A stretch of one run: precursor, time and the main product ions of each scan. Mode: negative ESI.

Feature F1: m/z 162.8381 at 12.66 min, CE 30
145.8909:100

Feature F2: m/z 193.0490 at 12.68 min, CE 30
133.0288:100

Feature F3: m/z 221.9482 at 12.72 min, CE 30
101.9415:100

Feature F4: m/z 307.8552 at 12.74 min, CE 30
101.9399:100

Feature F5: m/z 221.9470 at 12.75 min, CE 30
101.9421:100

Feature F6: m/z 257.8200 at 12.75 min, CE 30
149.9076:100 186.7839:38

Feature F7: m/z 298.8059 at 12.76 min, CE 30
126.9033:100

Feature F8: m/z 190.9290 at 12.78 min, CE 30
119.1113:100

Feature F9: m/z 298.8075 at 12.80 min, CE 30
126.9047:100

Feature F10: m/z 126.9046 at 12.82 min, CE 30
126.9044:100

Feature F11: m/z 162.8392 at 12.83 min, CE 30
145.8948:100

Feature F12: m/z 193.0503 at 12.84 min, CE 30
109.7945:46 133.0293:100

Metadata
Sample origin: Ipomoea batatas
MS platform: Shimadzu LCMS-9030
Material: leaves
Extract: 80% methanol
Strain: Atacama
Method: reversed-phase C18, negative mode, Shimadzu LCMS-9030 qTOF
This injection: number: 1; sample source: leaves Biological Replication
Study: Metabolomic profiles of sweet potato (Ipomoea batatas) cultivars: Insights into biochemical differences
